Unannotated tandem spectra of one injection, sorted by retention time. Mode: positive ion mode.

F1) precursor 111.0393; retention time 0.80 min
77.997 = 58 | 79.021 = 60 | 87.004 = 11 | 97.029 = 56 | 99.012 = 100

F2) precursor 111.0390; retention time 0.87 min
79.019 = 49 | 87.005 = 61 | 88.024 = 37 | 96.010 = 46 | 97.027 = 100 | 99.014 = 46 | 100.041 = 31 | 100.982 = 23 | 111.040 = 56

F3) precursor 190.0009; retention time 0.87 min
84.958 = 47 | 95.874 = 5 | 115.116 = 53 | 139.979 = 36 | 149.971 = 52 | 150.098 = 19 | 167.951 = 17 | 167.975 = 100 | 172.179 = 19

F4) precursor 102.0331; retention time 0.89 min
79.017 = 100 | 88.025 = 27 | 91.027 = 36 | 97.030 = 72 | 100.031 = 38

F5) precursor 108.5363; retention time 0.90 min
78.002 = 44 | 87.003 = 37 | 89.942 = 22 | 97.514 = 100 | 98.510 = 34

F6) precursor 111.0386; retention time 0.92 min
79.026 = 52 | 87.005 = 44 | 88.024 = 100 | 99.013 = 37 | 100.027 = 14

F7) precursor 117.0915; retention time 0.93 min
101.056 = 87 | 105.041 = 100

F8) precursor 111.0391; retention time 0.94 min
87.002 = 64 | 88.024 = 100 | 96.016 = 46 | 97.036 = 44 | 99.014 = 52

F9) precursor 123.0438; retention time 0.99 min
79.021 = 85 | 88.023 = 83 | 95.956 = 64 | 97.030 = 100 | 100.093 = 14 | 104.005 = 71 | 111.040 = 71 | 123.046 = 65

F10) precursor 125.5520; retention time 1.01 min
90.021 = 98 | 97.032 = 100 | 99.022 = 98

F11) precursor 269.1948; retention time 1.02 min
93.066 = 63 | 105.068 = 37 | 117.088 = 49 | 135.101 = 100 | 157.082 = 39 | 159.122 = 35 | 177.023 = 63 | 187.100 = 59 | 217.193 = 37 | 253.144 = 57

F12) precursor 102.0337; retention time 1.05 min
79.022 = 46 | 88.024 = 75 | 97.034 = 100

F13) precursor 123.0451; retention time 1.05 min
79.018 = 100 | 87.958 = 47 | 88.891 = 11 | 91.026 = 57 | 97.030 = 51 | 100.031 = 72 | 105.064 = 17 | 111.040 = 41 | 123.045 = 53

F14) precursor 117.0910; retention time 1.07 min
105.041 = 100

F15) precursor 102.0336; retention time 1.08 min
79.024 = 41 | 85.028 = 71 | 88.023 = 70 | 92.047 = 58 | 97.030 = 100

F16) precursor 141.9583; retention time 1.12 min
82.025 = 51 | 111.042 = 100

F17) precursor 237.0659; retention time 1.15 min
115.964 = 41 | 146.999 = 27 | 161.129 = 29 | 171.030 = 100 | 177.121 = 23 | 189.042 = 47 | 191.058 = 50 | 200.980 = 34 | 220.992 = 53 | 221.193 = 36

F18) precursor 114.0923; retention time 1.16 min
94.063 = 25 | 114.093 = 100

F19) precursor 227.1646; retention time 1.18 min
119.085 = 82 | 135.122 = 90 | 151.037 = 79 | 151.115 = 79 | 166.981 = 85 | 168.157 = 92 | 169.195 = 82 | 173.130 = 100 | 177.126 = 77 | 205.125 = 92

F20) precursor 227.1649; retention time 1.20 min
107.087 = 66 | 124.124 = 100 | 141.962 = 75 | 151.035 = 61 | 163.940 = 69 | 184.989 = 90 | 186.972 = 76 | 205.133 = 87 | 209.162 = 80 | 227.162 = 88

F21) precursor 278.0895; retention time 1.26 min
110.975 = 41 | 133.025 = 37 | 157.062 = 47 | 174.052 = 48 | 191.059 = 35 | 208.915 = 55 | 212.989 = 40 | 219.053 = 57 | 224.997 = 37 | 237.069 = 100

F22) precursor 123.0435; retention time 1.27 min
79.015 = 17 | 82.989 = 30 | 88.022 = 52 | 91.022 = 31 | 97.028 = 100 | 97.044 = 16 | 100.032 = 63 | 109.040 = 24 | 111.040 = 32 | 123.044 = 55

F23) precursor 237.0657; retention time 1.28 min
111.080 = 25 | 171.036 = 28 | 177.010 = 23 | 179.017 = 25 | 208.025 = 22 | 209.077 = 36 | 217.049 = 25 | 219.054 = 100 | 219.151 = 28 | 237.063 = 70

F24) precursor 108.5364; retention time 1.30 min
87.002 = 49 | 87.296 = 10 | 90.952 = 68 | 95.033 = 32 | 97.514 = 52 | 97.602 = 17 | 98.511 = 100

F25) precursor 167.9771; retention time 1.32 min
98.956 = 42 | 115.007 = 48 | 117.966 = 43 | 128.094 = 21 | 130.960 = 22 | 148.066 = 44 | 148.982 = 35 | 149.973 = 38 | 151.093 = 26 | 167.977 = 100

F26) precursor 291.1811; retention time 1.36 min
157.085 = 100 | 161.057 = 27 | 179.069 = 31 | 180.070 = 19 | 219.134 = 11 | 239.240 = 13 | 249.146 = 24 | 256.948 = 16 | 273.238 = 17 | 275.255 = 11

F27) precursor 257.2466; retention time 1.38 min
111.044 = 88 | 182.978 = 75 | 189.126 = 73 | 213.003 = 82 | 217.090 = 90 | 225.131 = 73 | 227.826 = 91 | 229.010 = 82 | 236.000 = 97 | 239.155 = 100

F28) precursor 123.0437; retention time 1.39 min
88.024 = 100 | 95.874 = 50 | 97.026 = 72 | 100.031 = 91 | 102.027 = 63 | 102.094 = 82 | 102.108 = 26 | 111.042 = 67

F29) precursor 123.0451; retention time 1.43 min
78.918 = 51 | 88.023 = 100 | 92.024 = 50 | 97.029 = 37 | 100.034 = 45 | 100.081 = 21 | 101.036 = 42 | 102.033 = 57 | 102.933 = 24 | 123.045 = 37

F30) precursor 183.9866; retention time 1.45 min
102.955 = 27 | 113.098 = 35 | 114.960 = 28 | 116.985 = 31 | 130.972 = 30 | 141.962 = 28 | 156.139 = 32 | 159.972 = 100 | 164.952 = 32 | 177.981 = 34

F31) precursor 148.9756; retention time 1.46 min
87.040 = 44 | 104.991 = 45 | 113.962 = 67 | 114.045 = 100 | 116.847 = 44 | 123.989 = 77 | 128.055 = 78 | 129.961 = 59 | 130.965 = 85 | 132.105 = 69

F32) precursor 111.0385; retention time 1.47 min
87.005 = 100 | 88.023 = 37 | 91.031 = 42 | 97.032 = 40 | 99.012 = 43 | 99.862 = 14

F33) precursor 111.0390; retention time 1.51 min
79.017 = 46 | 88.020 = 46 | 96.011 = 100 | 99.016 = 39

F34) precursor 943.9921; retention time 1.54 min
257.072 = 32 | 422.227 = 15 | 442.900 = 38 | 485.152 = 28 | 643.891 = 19 | 660.860 = 19 | 678.806 = 17 | 763.814 = 21 | 882.784 = 15 | 943.984 = 100

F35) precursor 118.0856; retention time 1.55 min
112.033 = 18 | 118.088 = 100

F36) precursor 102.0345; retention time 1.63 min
79.016 = 36 | 84.959 = 23 | 88.026 = 100 | 97.027 = 30

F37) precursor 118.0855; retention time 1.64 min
99.948 = 10 | 118.085 = 100

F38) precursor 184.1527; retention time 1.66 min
89.987 = 52 | 132.975 = 55 | 133.955 = 49 | 141.962 = 100 | 156.142 = 66 | 157.144 = 35 | 159.971 = 78 | 166.981 = 39 | 167.142 = 47 | 180.019 = 44

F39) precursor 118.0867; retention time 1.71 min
93.185 = 16 | 118.086 = 100

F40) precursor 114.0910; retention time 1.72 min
111.541 = 67 | 114.090 = 100

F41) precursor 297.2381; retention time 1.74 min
211.061 = 22 | 218.816 = 18 | 240.243 = 22 | 256.909 = 18 | 257.234 = 17 | 271.082 = 17 | 275.258 = 26 | 279.180 = 15 | 281.057 = 21 | 297.242 = 100

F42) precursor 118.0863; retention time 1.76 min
118.063 = 66 | 118.089 = 100 | 118.125 = 21

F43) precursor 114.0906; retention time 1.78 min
79.102 = 46 | 114.091 = 100

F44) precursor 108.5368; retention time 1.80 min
89.505 = 18 | 89.961 = 26 | 97.157 = 13 | 98.513 = 100

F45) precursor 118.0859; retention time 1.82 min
82.008 = 6 | 91.052 = 12 | 102.062 = 21 | 118.085 = 100

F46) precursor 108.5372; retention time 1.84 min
87.004 = 61 | 89.507 = 22 | 90.954 = 31 | 96.009 = 36 | 97.510 = 11 | 98.511 = 100 | 106.366 = 12 | 106.518 = 32

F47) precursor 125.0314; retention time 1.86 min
79.058 = 100 | 112.969 = 96 | 121.922 = 75

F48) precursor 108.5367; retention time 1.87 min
96.007 = 30 | 96.059 = 6 | 96.094 = 5 | 97.516 = 43 | 98.513 = 100 | 98.723 = 9

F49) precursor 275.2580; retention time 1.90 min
107.074 = 100 | 115.041 = 55 | 157.047 = 38 | 182.124 = 44 | 220.918 = 37 | 234.994 = 65 | 236.007 = 52 | 237.061 = 41 | 250.938 = 48 | 275.262 = 37

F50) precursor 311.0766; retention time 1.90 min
115.075 = 24 | 150.129 = 24 | 171.082 = 23 | 174.910 = 36 | 231.121 = 100 | 231.148 = 19 | 253.214 = 23 | 269.983 = 29 | 272.974 = 22 | 281.998 = 24

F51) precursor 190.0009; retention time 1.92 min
81.068 = 32 | 131.952 = 16 | 143.991 = 37 | 149.967 = 40 | 165.978 = 36 | 167.958 = 27 | 167.980 = 100

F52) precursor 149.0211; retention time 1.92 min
88.951 = 32 | 93.076 = 48 | 93.089 = 29 | 131.975 = 65 | 132.001 = 100 | 133.016 = 41

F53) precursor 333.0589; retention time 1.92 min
145.124 = 50 | 149.060 = 100 | 151.098 = 46 | 171.041 = 37 | 173.043 = 46 | 269.190 = 51 | 289.938 = 45 | 308.929 = 43 | 331.215 = 36 | 333.056 = 73

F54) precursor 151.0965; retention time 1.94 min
99.513 = 41 | 127.545 = 42 | 135.105 = 100

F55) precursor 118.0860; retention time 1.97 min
113.960 = 24 | 118.086 = 100

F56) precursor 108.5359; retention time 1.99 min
87.003 = 66 | 97.512 = 66 | 98.514 = 100

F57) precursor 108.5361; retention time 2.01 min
88.513 = 25 | 97.515 = 19 | 98.511 = 100 | 100.308 = 15 | 100.342 = 4

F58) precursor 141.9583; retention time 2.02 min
82.032 = 41 | 97.028 = 100 | 102.032 = 26 | 102.092 = 40 | 110.022 = 47 | 111.038 = 41 | 116.970 = 59 | 125.027 = 11

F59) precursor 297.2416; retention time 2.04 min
97.006 = 39 | 157.129 = 33 | 161.016 = 29 | 202.994 = 30 | 235.970 = 29 | 239.234 = 29 | 246.923 = 32 | 273.141 = 33 | 284.202 = 21 | 297.244 = 100

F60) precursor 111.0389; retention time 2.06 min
79.015 = 99 | 88.024 = 92 | 90.004 = 54 | 99.014 = 100 | 100.027 = 82 | 102.032 = 93

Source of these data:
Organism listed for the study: Homo sapiens
Mass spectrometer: maXis
Preparation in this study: Products extracted in 50:50 ethanol/water, dried, resuspended with internal standards (fluconazole, amitriptyline); UPLC C18 column, maXis Q-TOF, positive ESI, data-dependent MS/MS, m/z 80-2000.
Sample: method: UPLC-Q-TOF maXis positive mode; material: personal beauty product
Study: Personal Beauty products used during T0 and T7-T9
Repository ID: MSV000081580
